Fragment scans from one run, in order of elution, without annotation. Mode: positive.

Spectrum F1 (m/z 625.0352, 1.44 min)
SHORT [below 15%]: 331.953 / 393.971 / 455.986 / 475.995 / 477.990 / 540.006 / 541.014 / 558.015 | MEDIUM [15-50%]: 623.031 | TALL [above 50% of base peak]: 622.029

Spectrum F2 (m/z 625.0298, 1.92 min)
SHORT [below 15%]: 393.971 / 415.970 / 455.987 / 475.991 / 477.992 / 540.007 / 541.009 / 558.017 | MEDIUM [15-50%]: 623.032 | TALL [above 50% of base peak]: 622.028

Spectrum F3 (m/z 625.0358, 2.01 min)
SHORT [below 15%]: 393.973 / 415.972 / 455.989 / 475.995 / 477.990 / 540.006 / 541.012 / 558.017 | MEDIUM [15-50%]: 623.032 | TALL [above 50% of base peak]: 622.029

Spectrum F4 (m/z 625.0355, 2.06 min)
SHORT [below 15%]: 393.971 / 413.978 / 455.989 / 475.994 / 477.990 / 540.006 / 541.008 / 558.017 | MEDIUM [15-50%]: 623.031 | TALL [above 50% of base peak]: 622.029

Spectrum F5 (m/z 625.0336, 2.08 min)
SHORT [below 15%]: 393.972 / 413.978 / 455.989 / 475.993 / 477.990 / 540.007 / 541.006 / 558.016 | MEDIUM [15-50%]: 623.031 | TALL [above 50% of base peak]: 622.029

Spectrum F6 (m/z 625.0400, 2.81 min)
SHORT [below 15%]: 393.970 / 455.988 / 475.998 / 477.991 / 541.008 / 558.015 | MEDIUM [15-50%]: 540.005 / 623.033 | TALL [above 50% of base peak]: 622.029

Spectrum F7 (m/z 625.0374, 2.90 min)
SHORT [below 15%]: 393.969 / 413.978 / 455.986 / 475.998 / 477.992 / 540.008 / 541.012 / 558.019 | MEDIUM [15-50%]: 623.032 | TALL [above 50% of base peak]: 622.029

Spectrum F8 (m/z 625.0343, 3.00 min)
SHORT [below 15%]: 393.971 / 415.975 / 455.986 / 475.993 / 477.989 / 541.006 / 558.017 | MEDIUM [15-50%]: 540.007 / 623.032 | TALL [above 50% of base peak]: 622.029

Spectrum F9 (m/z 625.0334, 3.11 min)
SHORT [below 15%]: 331.955 / 393.970 / 415.971 / 475.994 / 477.990 / 540.008 / 541.011 / 558.017 | MEDIUM [15-50%]: 623.031 | TALL [above 50% of base peak]: 622.029

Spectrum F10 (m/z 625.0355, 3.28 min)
SHORT [below 15%]: 393.971 / 415.973 / 455.985 / 475.993 / 477.987 / 541.008 / 558.016 | MEDIUM [15-50%]: 540.006 / 623.032 | TALL [above 50% of base peak]: 622.029

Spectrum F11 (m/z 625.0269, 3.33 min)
SHORT [below 15%]: 393.970 / 413.976 / 455.989 / 475.995 / 477.989 / 540.007 / 541.008 / 558.016 | MEDIUM [15-50%]: 623.033 | TALL [above 50% of base peak]: 622.029

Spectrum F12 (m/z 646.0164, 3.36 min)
SHORT [below 15%]: 313.107 / 353.027 / 397.936 / 498.520 / 502.053 / 553.110 / 562.207 / 566.186 / 646.018 | TALL [above 50% of base peak]: 644.010

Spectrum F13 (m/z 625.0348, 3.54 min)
SHORT [below 15%]: 393.971 / 415.972 / 455.988 / 475.993 / 477.991 / 540.007 / 541.008 / 558.019 | MEDIUM [15-50%]: 623.032 | TALL [above 50% of base peak]: 622.028

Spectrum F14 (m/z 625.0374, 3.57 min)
SHORT [below 15%]: 393.971 / 413.978 / 455.985 / 475.992 / 477.988 / 540.005 / 541.012 / 558.017 | MEDIUM [15-50%]: 623.032 | TALL [above 50% of base peak]: 622.029

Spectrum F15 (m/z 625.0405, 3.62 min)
SHORT [below 15%]: 393.970 / 413.976 / 455.987 / 475.995 / 477.989 / 541.006 / 558.018 | MEDIUM [15-50%]: 540.005 / 623.032 | TALL [above 50% of base peak]: 622.029

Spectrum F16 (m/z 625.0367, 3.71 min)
SHORT [below 15%]: 393.973 / 413.977 / 455.988 / 475.993 / 477.991 / 541.009 / 558.014 | MEDIUM [15-50%]: 540.007 / 623.033 | TALL [above 50% of base peak]: 622.029

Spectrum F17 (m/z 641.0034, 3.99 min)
MEDIUM [15-50%]: 307.974 / 313.219 / 399.031 / 455.998 / 622.026 | TALL [above 50% of base peak]: 279.005 / 405.926 / 433.865 / 602.022 / 603.026

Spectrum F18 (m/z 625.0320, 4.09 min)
SHORT [below 15%]: 351.960 / 393.971 / 455.987 / 475.994 / 477.989 / 540.007 / 541.012 / 558.016 | MEDIUM [15-50%]: 623.032 | TALL [above 50% of base peak]: 622.029

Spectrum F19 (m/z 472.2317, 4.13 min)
SHORT [below 15%]: 176.028 / 184.105 / 185.035 / 208.969 / 321.931 / 362.278 / 377.060 / 398.854 | MEDIUM [15-50%]: 182.094 | TALL [above 50% of base peak]: 183.103

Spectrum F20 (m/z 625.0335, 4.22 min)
SHORT [below 15%]: 393.972 / 413.977 / 455.989 / 475.994 / 477.991 / 541.008 / 558.018 | MEDIUM [15-50%]: 540.006 / 623.031 | TALL [above 50% of base peak]: 622.029

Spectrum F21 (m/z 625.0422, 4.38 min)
SHORT [below 15%]: 331.955 / 393.973 / 455.989 / 475.997 / 477.990 / 540.007 / 541.008 / 558.017 | MEDIUM [15-50%]: 623.031 | TALL [above 50% of base peak]: 622.029

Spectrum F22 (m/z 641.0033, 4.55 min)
TALL [above 50% of base peak]: 142.056 / 207.161 / 266.952 / 284.987 / 450.912 / 518.005 / 541.004 / 578.891 / 602.008 / 622.023

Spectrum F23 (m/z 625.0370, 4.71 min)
SHORT [below 15%]: 393.970 / 413.978 / 455.987 / 475.990 / 477.991 / 541.009 / 558.016 | MEDIUM [15-50%]: 540.005 / 623.032 | TALL [above 50% of base peak]: 622.029

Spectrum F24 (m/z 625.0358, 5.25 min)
SHORT [below 15%]: 393.971 / 413.974 / 455.989 / 475.994 / 477.991 / 540.006 / 541.012 / 558.016 | MEDIUM [15-50%]: 623.031 | TALL [above 50% of base peak]: 622.029

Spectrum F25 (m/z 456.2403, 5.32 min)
SHORT [below 15%]: 182.096 / 184.106 | TALL [above 50% of base peak]: 183.102

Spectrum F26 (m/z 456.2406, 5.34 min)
SHORT [below 15%]: 124.971 / 135.014 / 177.017 / 184.108 / 212.924 / 314.924 / 318.962 / 342.008 | MEDIUM [15-50%]: 182.097 | TALL [above 50% of base peak]: 183.103

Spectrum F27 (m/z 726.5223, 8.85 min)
MEDIUM [15-50%]: 234.173 / 372.257 / 376.728 / 487.329 / 679.470 | TALL [above 50% of base peak]: 371.244 / 389.251 / 447.291 / 563.386 / 621.432

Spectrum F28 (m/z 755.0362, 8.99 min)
MEDIUM [15-50%]: 313.198 / 314.196 / 331.207 / 563.393 / 621.422 | TALL [above 50% of base peak]: 117.094 / 389.255 / 390.259 / 447.290 / 505.334

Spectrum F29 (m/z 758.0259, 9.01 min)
SHORT [below 15%]: 175.131 / 184.072 / 313.203 / 371.240 / 447.290 / 679.474 | MEDIUM [15-50%]: 117.093 / 233.174 / 737.491 | TALL [above 50% of base peak]: 758.020

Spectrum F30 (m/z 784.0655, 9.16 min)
TALL [above 50% of base peak]: 117.090 / 175.133 / 389.246 / 447.289 / 448.290 / 505.333 / 563.367 / 621.430 / 679.451 / 737.492

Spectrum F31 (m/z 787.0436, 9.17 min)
SHORT [below 15%]: 117.093 / 175.133 / 184.076 / 389.255 / 417.729 / 447.284 / 505.336 / 563.376 / 622.434 | TALL [above 50% of base peak]: 787.041

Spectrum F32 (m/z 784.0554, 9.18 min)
MEDIUM [15-50%]: 95.088 / 117.093 / 447.295 / 506.342 / 563.374 / 564.379 / 679.460 | TALL [above 50% of base peak]: 175.135 / 389.252 / 621.414

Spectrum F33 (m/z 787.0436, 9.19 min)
SHORT [below 15%]: 115.075 / 184.073 / 447.296 / 448.291 / 505.324 / 563.380 / 621.421 / 679.463 / 785.512 | TALL [above 50% of base peak]: 787.041

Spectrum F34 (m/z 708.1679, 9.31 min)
SHORT [below 15%]: 121.062 / 227.035 / 290.105 / 302.070 / 357.061 / 362.037 / 366.691 / 402.750 | MEDIUM [15-50%]: 299.062 | TALL [above 50% of base peak]: 708.167

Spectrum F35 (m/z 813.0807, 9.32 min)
MEDIUM [15-50%]: 117.089 / 389.258 / 447.295 / 505.332 / 563.374 / 737.506 / 795.550 | TALL [above 50% of base peak]: 184.078 / 621.414 / 679.463

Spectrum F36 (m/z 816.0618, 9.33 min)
SHORT [below 15%]: 117.090 / 284.817 / 291.215 / 447.292 / 622.411 / 679.470 / 738.509 | MEDIUM [15-50%]: 505.334 / 621.418 | TALL [above 50% of base peak]: 816.058

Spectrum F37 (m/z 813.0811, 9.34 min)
MEDIUM [15-50%]: 680.468 / 795.538 | TALL [above 50% of base peak]: 175.131 / 184.074 / 233.171 / 313.202 / 389.246 / 505.337 / 563.376 / 679.452

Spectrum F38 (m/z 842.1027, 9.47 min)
MEDIUM [15-50%]: 447.290 / 563.375 / 680.458 / 795.548 | TALL [above 50% of base peak]: 117.092 / 233.176 / 505.332 / 621.420 / 679.454 / 737.502

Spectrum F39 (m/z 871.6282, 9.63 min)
MEDIUM [15-50%]: 487.327 / 795.534 | TALL [above 50% of base peak]: 117.096 / 389.251 / 447.289 / 505.332 / 563.372 / 621.410 / 679.458 / 737.494

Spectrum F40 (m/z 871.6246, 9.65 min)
MEDIUM [15-50%]: 175.129 / 233.172 | TALL [above 50% of base peak]: 389.252 / 447.295 / 505.333 / 563.379 / 621.416 / 679.457 / 737.503 / 795.547

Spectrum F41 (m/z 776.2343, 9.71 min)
MEDIUM [15-50%]: 223.063 / 285.012 / 300.065 / 356.070 / 371.092 / 373.080 / 429.089 | TALL [above 50% of base peak]: 299.065 / 355.069 / 359.030

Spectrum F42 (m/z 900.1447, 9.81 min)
TALL [above 50% of base peak]: 175.136 / 233.171 / 389.255 / 447.288 / 505.332 / 563.384 / 621.416 / 679.462 / 737.517 / 853.586

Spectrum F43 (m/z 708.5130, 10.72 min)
MEDIUM [15-50%]: 439.204 / 552.330 / 608.397 / 706.141 / 706.824 | TALL [above 50% of base peak]: 495.266 / 551.330 / 607.391 / 663.457 / 706.481

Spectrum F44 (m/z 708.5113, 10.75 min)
SHORT [below 15%]: 706.494 | MEDIUM [15-50%]: 439.205 / 496.268 / 552.334 / 608.395 / 664.456 | TALL [above 50% of base peak]: 495.269 / 551.327 / 607.392 / 663.455

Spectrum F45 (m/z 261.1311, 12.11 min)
SHORT [below 15%]: 123.093 / 147.095 / 149.074 / 149.105 / 187.124 / 188.080 / 188.129 / 189.089 / 202.083 | TALL [above 50% of base peak]: 261.130

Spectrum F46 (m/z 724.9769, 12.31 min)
SHORT [below 15%]: 582.015 / 602.028 / 681.955 / 685.950 / 702.961 / 711.959 / 713.959 | MEDIUM [15-50%]: 683.955 | TALL [above 50% of base peak]: 701.962 / 703.959

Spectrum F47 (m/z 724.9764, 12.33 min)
SHORT [below 15%]: 582.018 / 602.018 / 681.954 / 685.948 / 711.955 / 713.955 | MEDIUM [15-50%]: 683.950 / 702.968 / 703.962 | TALL [above 50% of base peak]: 701.960

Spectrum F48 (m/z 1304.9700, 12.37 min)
SHORT [below 15%]: 681.963 / 685.958 / 702.966 / 704.965 / 711.961 / 713.958 | MEDIUM [15-50%]: 683.958 / 703.960 / 1304.975 | TALL [above 50% of base peak]: 701.963

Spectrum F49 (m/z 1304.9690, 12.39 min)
SHORT [below 15%]: 295.910 / 685.938 / 704.963 / 711.960 / 713.942 | MEDIUM [15-50%]: 683.948 / 702.962 / 703.958 / 1304.975 | TALL [above 50% of base peak]: 701.962

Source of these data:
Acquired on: impact
Run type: blank
Method: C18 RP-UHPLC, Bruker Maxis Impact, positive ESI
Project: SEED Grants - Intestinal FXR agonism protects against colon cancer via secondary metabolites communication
